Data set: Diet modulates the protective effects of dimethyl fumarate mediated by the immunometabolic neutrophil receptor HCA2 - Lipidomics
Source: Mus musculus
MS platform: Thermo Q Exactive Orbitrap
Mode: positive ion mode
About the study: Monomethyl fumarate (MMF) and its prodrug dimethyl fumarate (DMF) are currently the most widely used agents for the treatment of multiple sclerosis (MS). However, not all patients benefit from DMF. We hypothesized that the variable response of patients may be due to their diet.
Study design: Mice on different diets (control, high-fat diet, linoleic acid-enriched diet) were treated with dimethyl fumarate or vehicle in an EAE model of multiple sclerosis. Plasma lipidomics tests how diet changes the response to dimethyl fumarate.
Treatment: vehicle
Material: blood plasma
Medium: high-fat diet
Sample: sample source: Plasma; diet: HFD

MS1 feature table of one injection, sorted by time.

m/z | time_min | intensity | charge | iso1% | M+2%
1686.163 | 11.45 | 1.0e6 | 1 | 107 | -
944.558 | 11.51 | 2.1e6 | - | - | -
893.560 | 11.51 | 1.7e6 | - | - | -
611.541 | 11.51 | 1.2e6 | - | - | -
890.588 | 11.51 | 1.1e6 | - | - | -
1604.195 | 11.58 | 2.4e6 | - | - | -
806.569 | 11.58 | 1.7e6 | 1 | 47 | -
856.580 | 11.58 | 7.9e5 | - | - | -
748.586 | 11.63 | 8.0e6 | 1 | 43 | -
844.618 | 11.63 | 7.9e6 | 1 | 54 | -
870.659 | 11.63 | 3.3e6 | 1 | 56 | -
745.623 | 11.63 | 3.0e6 | 1 | 38 | -
1226.890 | 11.63 | 2.1e6 | - | - | -
1227.393 | 11.63 | 1.5e6 | - | - | -
758.606 | 11.63 | 1.3e6 | - | - | -
766.573 | 11.63 | 1.0e6 | - | - | -
1644.190 | 11.67 | 9.8e6 | 1 | 126 | 105
603.535 | 11.67 | 9.7e6 | 1 | 46 | -
1632.229 | 11.67 | 6.1e6 | 1 | 101 | 72
1669.196 | 11.67 | 3.9e6 | - | - | -
874.571 | 11.67 | 3.7e6 | 1 | 60 | -
1251.394 | 11.67 | 3.6e6 | 2 | 141 | -
1655.217 | 11.67 | 3.0e6 | 1 | 104 | 96
846.635 | 11.67 | 2.8e6 | 1 | 36 | -
1668.190 | 11.67 | 2.2e6 | - | - | -
1680.228 | 11.67 | 2.1e6 | 1 | 82 | -
884.614 | 11.67 | 1.8e6 | - | - | -
766.536 | 11.67 | 1.6e6 | - | - | -
1442.872 | 11.67 | 1.6e6 | 1 | 91 | -
1712.182 | 11.67 | 1.6e6 | - | - | -
943.576 | 11.67 | 1.1e6 | - | - | -
1245.409 | 11.67 | 9.3e5 | 2 | 100 | -
995.577 | 11.67 | 7.9e5 | - | - | -
1580.163 | 11.72 | 8.4e6 | 1 | 91 | -
752.559 | 11.72 | 7.7e6 | 1 | 50 | -
1694.708 | 11.72 | 7.1e6 | 1 | 87 | 37
1658.238 | 11.72 | 6.6e6 | - | - | -
1276.404 | 11.72 | 6.1e6 | 2 | 157 | -
1669.701 | 11.72 | 3.8e6 | 1 | 100 | -
1610.222 | 11.72 | 3.0e6 | 1 | 105 | -
859.098 | 11.72 | 2.6e6 | - | - | -
1602.145 | 11.72 | 2.5e6 | 1 | 94 | -
1762.195 | 11.72 | 2.3e6 | 1 | 129 | 86
1728.701 | 11.72 | 2.0e6 | - | - | -
2112.008 | 11.72 | 1.8e6 | - | - | -
1608.230 | 11.72 | 1.8e6 | 1 | 106 | -
1310.393 | 11.72 | 1.8e6 | - | - | -
2481.806 | 11.72 | 1.7e6 | - | - | -
1730.202 | 11.72 | 1.6e6 | - | - | -
1645.696 | 11.72 | 1.5e6 | 1 | 82 | 66
1648.679 | 11.72 | 1.4e6 | - | - | -
2055.489 | 11.72 | 1.4e6 | - | - | -
1651.709 | 11.72 | 1.4e6 | - | - | -
2063.506 | 11.72 | 1.3e6 | - | - | -
2065.992 | 11.72 | 1.1e6 | - | - | -
1662.712 | 11.72 | 1.1e6 | - | - | -
1737.178 | 11.72 | 8.8e5 | - | - | -
1256.406 | 11.72 | 7.5e5 | 2 | 151 | -
1710.191 | 11.72 | 7.2e5 | - | - | -
1671.716 | 11.78 | 6.5e6 | 1 | 43 | -
1264.402 | 11.78 | 6.0e6 | 2 | 128 | -
2101.516 | 11.78 | 5.8e6 | - | - | -
2102.015 | 11.78 | 4.7e6 | - | - | -
1599.212 | 11.78 | 4.5e6 | 1 | 56 | 22
1682.210 | 11.78 | 4.5e6 | 2 | 141 | -
836.724 | 11.78 | 4.3e6 | - | - | -
2088.509 | 11.78 | 3.7e6 | 2 | 136 | -
837.685 | 11.78 | 3.4e6 | - | - | -
982.688 | 11.78 | 3.3e6 | - | - | -
2088.002 | 11.78 | 3.1e6 | 1 | 160 | -
836.486 | 11.78 | 3.0e6 | - | - | -
1588.163 | 11.78 | 2.9e6 | 1 | 115 | 65
1311.400 | 11.78 | 2.6e6 | - | - | -
1657.701 | 11.78 | 2.5e6 | 1 | 99 | -
2505.813 | 11.78 | 2.5e6 | 1 | 111 | -
2076.006 | 11.78 | 2.3e6 | 1 | 132 | -
2076.507 | 11.78 | 2.1e6 | 2 | 141 | -
2135.007 | 11.78 | 2.1e6 | - | - | -
1716.701 | 11.78 | 2.1e6 | 1 | 72 | -
848.105 | 11.78 | 2.0e6 | - | - | -
2122.501 | 11.78 | 1.9e6 | - | - | -
1239.391 | 11.78 | 1.7e6 | 1 | 120 | -
1704.197 | 11.78 | 1.6e6 | 1 | 141 | -
1714.190 | 11.78 | 1.5e6 | 1 | 65 | 85
1675.715 | 11.78 | 1.2e6 | - | - | -
1725.694 | 11.78 | 1.1e6 | - | - | -
1679.200 | 11.78 | 1.1e6 | - | - | -
847.096 | 11.78 | 1.1e6 | - | - | -
1691.694 | 11.78 | 9.6e5 | 2 | 139 | -
1228.897 | 11.78 | 8.6e5 | - | - | -
895.668 | 11.78 | 8.1e5 | - | - | -
1656.693 | 11.78 | 7.5e5 | - | - | -
797.655 | 11.84 | 7.8e6 | 1 | 54 | -
1612.161 | 11.84 | 5.1e6 | 1 | 117 | -
812.555 | 11.84 | 2.8e6 | 1 | 55 | -
1738.193 | 11.84 | 2.4e6 | 1 | 96 | 57
842.601 | 11.84 | 1.4e6 | - | - | -
1704.698 | 11.84 | 1.2e6 | 2 | 179 | -
1298.398 | 11.84 | 1.1e6 | 2 | 204 | -
1286.896 | 11.84 | 1.1e6 | - | - | -
